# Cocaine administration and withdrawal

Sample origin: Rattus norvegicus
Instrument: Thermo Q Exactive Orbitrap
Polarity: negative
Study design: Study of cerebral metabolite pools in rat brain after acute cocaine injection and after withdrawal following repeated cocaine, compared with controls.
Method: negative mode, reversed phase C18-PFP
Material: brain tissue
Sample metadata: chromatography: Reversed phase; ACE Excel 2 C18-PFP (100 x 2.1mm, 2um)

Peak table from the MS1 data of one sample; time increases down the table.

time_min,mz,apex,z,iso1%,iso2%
4.83,471.3,1.1e4,-,-,-
4.83,534.1,8.9e3,1,40,-
4.83,318.2,6.7e3,-,-,-
4.83,316.3,5.4e3,-,-,-
4.84,379.3,3.2e4,-,-,-
4.84,405.3,1.5e4,-,-,-
4.84,327.2,8.7e3,-,-,-
4.84,510.7,6.6e3,-,-,-
4.84,427.3,5.5e3,-,-,-
4.84,345.5,3.3e4,1,17,11
4.84,344.5,2.3e4,-,-,-
4.84,343.5,1.5e4,-,-,-
4.84,342.5,1.3e4,-,-,-
4.84,341.5,8.6e3,-,-,-
4.84,367.5,6.5e3,-,-,-
4.85,452.2,7.1e3,-,-,-
4.86,857.2,3.1e4,-,-,-
4.86,271.0,6.6e3,-,-,-
4.87,335.3,3.1e4,1,26,-
4.87,563.3,2.4e4,1,25,-
4.87,418.9,2.2e4,1,21,-
4.87,337.3,2.0e4,1,26,-
4.87,693.5,1.9e4,1,53,-
4.87,270.2,1.7e4,-,-,-
4.87,441.1,1.4e4,-,-,-
4.87,861.1,1.1e4,1,51,22
4.87,877.1,6.3e3,1,78,-
4.87,239.2,1.2e4,-,-,-
4.87,392.5,6.3e3,-,-,-
4.87,879.2,6.2e3,-,-,-
4.89,455.4,1.4e4,-,-,-
4.89,348.2,1.4e4,-,-,-
4.89,481.2,1.3e4,-,-,-
4.89,416.3,1.2e4,1,45,-
4.89,503.1,8.9e3,-,-,-
4.89,500.0,8.7e3,1,45,-
4.89,986.7,7.0e3,1,42,-
4.89,386.5,6.4e3,-,-,-
4.89,180.2,6.0e3,-,-,-
4.90,229.1,3.0e4,-,-,-
4.90,357.3,1.3e4,-,-,-
4.90,228.3,8.4e3,-,-,-
4.90,491.4,7.9e3,-,-,-
4.90,358.3,7.4e3,-,-,-
4.90,381.2,2.9e4,-,-,-
4.90,236.1,2.1e4,1,26,-
4.90,380.3,1.9e4,-,-,-
4.90,999.0,1.4e4,-,-,-
4.90,195.1,1.3e4,-,-,-
4.90,520.4,1.3e4,-,-,-
4.90,235.2,1.2e4,-,-,-
4.90,990.5,9.8e3,-,-,-
4.90,677.6,6.9e3,-,-,-
4.90,683.4,5.8e3,-,-,-
4.90,967.0,5.7e3,-,-,-
4.90,303.0,5.7e3,-,-,-
4.90,635.3,5.5e3,-,-,-
4.90,561.2,5.4e3,-,-,-
4.91,187.2,1.9e4,-,-,-
4.91,257.2,8.7e3,-,-,-
4.91,951.1,7.5e3,-,-,-
4.91,365.3,6.1e3,-,-,-
4.91,286.6,6.1e3,-,-,-
4.91,307.2,5.5e3,-,-,-
4.91,529.3,5.3e3,-,-,-
4.92,281.2,1.8e4,1,21,-
4.92,433.3,1.2e4,1,42,30
4.92,944.7,6.4e3,-,-,-
4.92,449.1,5.9e3,-,-,-
4.92,311.3,2.0e4,1,31,-
4.92,535.5,1.8e4,-,-,-
4.92,183.1,1.6e4,-,-,-
4.92,496.5,6.3e3,-,-,-
4.92,426.3,5.8e3,-,-,-
4.93,325.1,1.5e4,-,-,-
4.93,390.3,1.2e4,-,-,-
4.93,483.2,8.7e3,-,-,-
4.93,490.3,5.7e3,-,-,-
4.93,323.2,5.6e3,-,-,-
4.93,565.4,5.5e3,1,56,-
4.94,911.2,8.9e3,-,-,-
4.94,848.4,7.9e3,-,-,-
4.94,505.3,6.4e3,-,-,-
4.94,441.5,6.2e3,-,-,-
4.95,250.2,1.4e4,-,-,-
4.95,315.3,1.2e4,-,-,-
4.95,251.0,8.0e3,-,-,-
4.95,444.3,6.1e3,-,-,-
4.95,342.2,6.1e3,-,-,-
4.95,990.3,6.0e3,-,-,-
4.95,253.2,1.8e4,-,-,-
4.95,265.1,1.5e4,-,-,-
4.95,372.3,6.3e3,-,-,-
4.96,319.3,2.9e4,1,32,11
4.96,327.2,1.0e4,-,-,-
4.96,371.2,9.0e3,-,-,-
4.96,207.1,8.8e3,-,-,-
4.96,457.3,8.7e3,-,-,-
4.96,931.2,7.3e3,-,-,-
4.97,339.3,2.3e4,1,32,-
4.97,399.3,1.4e4,-,-,-
4.97,309.2,9.2e3,-,-,-
4.97,285.2,8.9e3,-,-,-
4.97,996.4,8.6e3,-,-,-
4.97,433.6,5.8e3,-,-,-
4.98,449.3,2.7e4,1,36,30
4.98,400.4,1.9e4,-,-,-
4.98,350.5,1.2e4,-,-,-
4.98,344.2,1.0e4,-,-,-
4.98,998.3,6.7e3,-,-,-
4.98,497.2,3.4e4,1,23,26
4.98,519.3,1.8e4,-,-,-
4.98,475.3,1.6e4,1,40,-
4.98,536.4,1.3e4,-,-,-
4.98,277.2,1.2e4,-,-,-
4.98,979.3,1.1e4,-,-,-
4.98,583.4,7.9e3,-,-,-
4.98,386.4,7.6e3,-,-,-
4.98,504.4,6.3e3,-,-,-
4.98,625.4,5.8e3,1,48,-
4.99,422.2,3.5e4,-,-,-
4.99,510.7,2.6e4,1,25,-
4.99,248.3,2.4e4,1,26,-
4.99,325.3,1.8e4,-,-,-
4.99,432.5,8.9e3,-,-,-
4.99,918.4,7.9e3,-,-,-
4.99,374.3,7.1e3,-,-,-
4.99,484.4,6.9e3,-,-,-
4.99,901.2,6.9e3,1,68,-
4.99,868.8,6.7e3,-,-,-
4.99,899.1,6.1e3,-,-,-
4.99,468.3,6.1e3,-,-,-
4.99,486.2,5.6e3,-,-,-
5.00,195.1,3.3e4,-,-,-
5.00,464.4,2.5e4,1,34,-
5.00,343.4,2.2e4,-,-,-
5.00,803.4,2.2e4,1,53,-
5.00,878.4,9.0e3,-,-,-
5.00,845.0,8.8e3,1,85,-
5.00,443.3,7.7e3,-,-,-
5.00,463.1,7.6e3,-,-,-
5.00,485.1,7.0e3,-,-,-
5.00,389.3,6.5e3,-,-,-
5.00,993.2,5.5e3,-,-,-
5.01,915.0,3.0e4,-,-,-
5.01,805.2,9.5e3,-,-,-
5.01,137.1,6.6e3,-,-,-
5.01,825.5,5.9e3,-,-,-
5.01,903.0,5.3e3,-,-,-
5.01,257.2,3.9e4,1,17,-
5.01,292.1,2.6e4,-,-,-
5.01,453.3,2.3e4,1,32,-
5.01,786.9,2.1e4,-,-,-
5.01,313.4,1.6e4,-,-,-
5.01,700.4,1.3e4,-,-,-
5.01,467.4,7.3e3,-,-,-
5.01,753.2,7.0e3,-,-,-
5.01,437.2,6.8e3,-,-,-
5.01,785.7,6.7e3,-,-,-
5.01,900.2,6.1e3,-,-,-
5.01,926.7,6.0e3,-,-,-
5.02,447.1,3.4e4,-,-,-
5.02,239.2,2.8e4,-,-,-
5.02,539.0,1.8e4,-,-,-
5.02,944.3,1.7e4,-,-,-
5.02,943.4,1.4e4,-,-,-
5.02,429.2,1.4e4,-,-,-
5.02,512.9,1.4e4,-,-,-
5.02,217.2,1.1e4,-,-,-
5.02,859.6,1.1e4,-,-,-
5.02,574.9,1.0e4,-,-,-
5.02,877.3,8.8e3,-,-,-
5.02,553.1,8.1e3,-,-,-
5.02,858.2,7.2e3,-,-,-
5.02,939.8,6.9e3,-,-,-
5.02,598.1,5.7e3,-,-,-
5.03,211.1,2.1e4,1,19,-
5.03,532.4,1.1e4,1,40,-
5.03,540.3,9.2e3,-,-,-
5.03,556.7,8.0e3,-,-,-
5.03,511.4,7.1e3,-,-,-
5.03,619.1,7.0e3,-,-,-
5.03,314.4,6.9e3,-,-,-
5.03,403.2,6.5e3,-,-,-
5.03,559.2,6.4e3,-,-,-
5.03,893.5,6.3e3,-,-,-
5.03,632.4,6.0e3,-,-,-
5.03,235.2,3.1e4,1,18,-
5.03,341.3,2.7e4,-,-,-
5.03,449.2,2.5e4,-,-,-
5.03,285.1,2.4e4,1,23,-
5.03,195.0,2.3e4,1,20,-
5.03,987.2,1.5e4,-,-,-
5.03,311.3,1.3e4,-,-,-
5.03,300.1,8.1e3,-,-,-
5.03,444.1,7.3e3,-,-,-
5.03,127.2,7.3e3,-,-,-
5.03,920.1,7.1e3,-,-,-
5.03,833.8,5.7e3,-,-,-
5.03,438.3,5.5e3,-,-,-
5.04,335.2,1.4e4,-,-,-
5.04,414.4,1.2e4,-,-,-
5.04,511.0,1.0e4,-,-,-
5.04,433.3,9.3e3,-,-,-
5.04,460.1,8.5e3,-,-,-
5.04,994.9,6.4e3,-,-,-
5.04,913.6,6.3e3,-,-,-
5.04,372.6,5.6e3,-,-,-
5.04,486.7,5.5e3,-,-,-
5.05,607.4,2.1e4,1,46,-
5.05,498.8,1.4e4,-,-,-
5.05,531.5,1.2e4,-,-,-
5.05,509.5,1.1e4,-,-,-
5.05,537.2,1.0e4,-,-,-
5.05,637.4,9.4e3,-,-,-
5.05,288.9,8.9e3,-,-,-
5.05,538.5,8.8e3,-,-,-
5.05,904.1,8.4e3,-,-,-
5.05,821.3,8.2e3,-,-,-
5.05,864.5,6.7e3,-,-,-
5.05,579.1,5.8e3,-,-,-
5.05,807.5,5.4e3,-,-,-
5.05,942.2,5.4e3,-,-,-
5.06,293.2,4.0e4,1,18,-
5.06,353.2,1.7e4,-,-,-
5.06,441.2,1.2e4,-,-,-
5.06,886.2,8.7e3,-,-,-
5.06,392.4,8.2e3,-,-,-
5.06,477.2,8.2e3,-,-,-
5.06,393.2,7.9e3,-,-,-
5.06,361.1,7.4e3,-,-,-
5.06,856.1,6.8e3,-,-,-
5.06,935.0,5.9e3,-,-,-
5.06,601.5,5.6e3,-,-,-
5.06,641.3,5.6e3,-,-,-
5.06,230.2,1.5e4,-,-,-
5.06,250.7,1.5e4,-,-,-
5.06,436.5,1.2e4,-,-,-
5.06,206.3,1.0e4,-,-,-
5.06,442.2,8.6e3,-,-,-
5.06,945.1,7.9e3,-,-,-
5.06,918.4,7.4e3,-,-,-
5.06,149.1,6.4e3,-,-,-
5.06,566.0,6.2e3,-,-,-
5.06,960.8,5.5e3,-,-,-
5.07,267.2,4.0e4,1,22,-
5.07,194.2,3.8e4,-,-,-
5.07,413.1,1.4e4,-,-,-
5.07,397.3,7.6e3,-,-,-
5.07,700.2,7.4e3,-,-,-
5.07,728.8,6.4e3,-,-,-
5.07,405.2,6.3e3,-,-,-
5.07,205.2,6.2e3,-,-,-
5.07,630.4,6.2e3,1,59,-
5.07,615.1,5.5e3,-,-,-
5.07,582.4,5.4e3,-,-,-
5.08,185.1,2.7e4,-,-,-
5.08,525.3,2.6e4,1,34,-
5.08,360.9,1.8e4,-,-,-
5.08,239.2,1.6e4,-,-,-
5.08,291.2,1.4e4,-,-,-
5.08,342.4,7.4e3,-,-,-
5.08,671.4,6.3e3,-,-,-
5.08,551.3,5.5e3,-,-,-
5.08,370.4,5.5e3,-,-,-
5.08,385.3,1.8e4,-,-,-
5.08,479.3,1.3e4,1,49,-
5.08,996.4,6.5e3,-,-,-
5.08,620.1,6.3e3,-,-,-
5.08,991.2,5.8e3,-,-,-
5.08,617.5,5.6e3,-,-,-
5.08,547.3,5.5e3,-,-,-
5.09,209.2,2.1e4,1,18,-
5.09,517.3,2.0e4,1,32,-
5.09,356.6,1.2e4,-,-,-
5.09,237.2,7.5e3,-,-,-
5.09,886.4,6.6e3,-,-,-
5.09,845.4,6.5e3,-,-,-
5.09,501.2,6.3e3,-,-,-
5.09,989.1,6.1e3,-,-,-
5.09,880.7,6.0e3,-,-,-
5.09,970.9,5.9e3,-,-,-
5.10,265.2,3.6e4,1,24,-
5.10,245.1,1.5e4,-,-,-
5.10,979.8,1.2e4,-,-,-
5.10,848.2,1.1e4,-,-,-
5.10,858.4,8.8e3,-,-,-
5.10,367.3,8.7e3,-,-,-
5.10,527.5,8.2e3,-,-,-
5.10,978.4,8.1e3,-,-,-
5.10,725.4,7.3e3,1,57,-
5.10,300.6,6.7e3,-,-,-
5.10,412.4,6.3e3,-,-,-
5.10,831.2,5.6e3,-,-,-
5.11,167.0,1.2e4,-,-,-
5.11,334.5,1.1e4,-,-,-
5.11,633.1,9.2e3,-,-,-
5.11,487.3,7.2e3,-,-,-
5.11,586.4,6.2e3,-,-,-
5.11,785.3,6.0e3,-,-,-
5.11,486.3,5.8e3,-,-,-
5.11,609.5,5.8e3,-,-,-
5.11,337.2,2.4e4,-,-,-
5.11,448.4,2.4e4,-,-,-
5.11,421.1,1.3e4,-,-,-
5.11,349.3,1.0e4,-,-,-
5.11,520.3,7.3e3,-,-,-
5.11,611.3,6.1e3,-,-,-
5.12,301.1,2.3e4,1,23,-
5.12,463.3,1.6e4,1,40,-
5.12,975.3,1.3e4,-,-,-
5.12,432.3,1.1e4,-,-,-
5.12,233.2,1.1e4,-,-,-
5.12,632.2,8.5e3,-,-,-
5.12,361.4,7.9e3,-,-,-
5.12,997.1,7.2e3,-,-,-
5.12,645.5,5.6e3,-,-,-
5.12,737.0,5.5e3,-,-,-
5.12,836.6,5.4e3,-,-,-
5.13,329.2,3.3e4,-,-,-
5.13,228.9,1.8e4,-,-,-
5.13,288.2,1.7e4,-,-,-
5.13,957.6,1.5e4,-,-,-
5.13,415.1,1.1e4,-,-,-
5.13,802.0,1.1e4,-,-,-
5.13,810.3,1.0e4,-,-,-
5.13,703.2,9.8e3,-,-,-
5.13,705.4,9.7e3,-,-,-
5.13,444.3,9.2e3,-,-,-
5.13,704.3,7.6e3,-,-,-
5.13,336.3,7.4e3,-,-,-
5.13,686.6,7.4e3,-,-,-
5.13,892.0,6.0e3,-,-,-
5.13,974.4,6.0e3,-,-,-
5.13,906.2,5.9e3,-,-,-
5.13,558.3,5.7e3,-,-,-
5.13,809.0,2.1e4,-,-,-
5.13,498.4,1.9e4,-,-,-
5.13,251.1,1.4e4,-,-,-
5.13,991.8,1.4e4,1,36,-
5.13,927.7,1.4e4,-,-,-
5.13,449.4,1.2e4,-,-,-
5.13,476.3,9.6e3,-,-,-
5.13,613.4,8.9e3,-,-,-
5.13,461.4,7.2e3,-,-,-
5.13,420.4,7.0e3,-,-,-
5.13,739.4,6.2e3,-,-,-
5.13,725.0,6.1e3,-,-,-
5.13,488.4,5.6e3,-,-,-
5.14,679.3,3.2e4,1,49,-
5.14,740.5,2.5e4,1,45,-
5.14,290.2,2.4e4,-,-,-
5.14,430.3,1.5e4,-,-,-
5.14,701.1,1.4e4,1,60,-
5.14,354.4,1.3e4,-,-,-
5.14,715.3,1.1e4,-,-,-
5.14,479.4,9.1e3,-,-,-
5.14,723.1,7.8e3,1,38,-
5.14,474.5,7.0e3,-,-,-
5.14,563.4,6.9e3,-,-,-
5.14,990.3,6.7e3,-,-,-
5.14,504.2,6.4e3,-,-,-
5.14,628.6,6.3e3,-,-,-
5.14,236.2,6.0e3,-,-,-
5.14,612.3,6.0e3,-,-,-
5.15,235.3,1.9e4,-,-,-
5.15,784.6,1.7e4,-,-,-
5.15,888.2,1.7e4,-,-,-
5.15,977.9,1.6e4,1,37,-
5.15,305.2,1.5e4,-,-,-
5.15,930.7,1.5e4,-,-,-
5.15,416.3,1.1e4,-,-,-
5.15,951.3,1.0e4,-,-,-
5.15,948.9,8.9e3,-,-,-
5.15,970.4,7.3e3,-,-,-
5.15,304.3,6.9e3,-,-,-
5.15,585.4,6.9e3,-,-,-
5.15,896.4,6.8e3,1,75,-
5.15,818.1,6.8e3,-,-,-
5.15,995.6,6.0e3,-,-,-
5.15,664.5,5.7e3,-,-,-
5.15,402.2,3.1e4,-,-,-
5.15,319.3,3.0e4,-,-,-
5.15,475.1,2.8e4,-,-,-
5.15,437.3,8.6e3,-,-,-
5.15,815.0,8.6e3,-,-,-
5.15,836.1,7.1e3,-,-,-
5.15,851.3,6.2e3,-,-,-
5.16,496.2,3.3e4,-,-,-
5.16,917.5,2.0e4,-,-,-
5.16,518.7,9.0e3,-,-,-
5.16,127.1,6.1e3,-,-,-
5.17,512.6,1.4e4,-,-,-
5.17,320.3,1.1e4,-,-,-
5.17,531.4,1.1e4,-,-,-
5.17,972.9,1.0e4,-,-,-
5.17,203.2,1.0e4,-,-,-
5.17,952.3,1.0e4,-,-,-
5.17,423.3,9.4e3,-,-,-
5.17,588.4,9.2e3,-,-,-
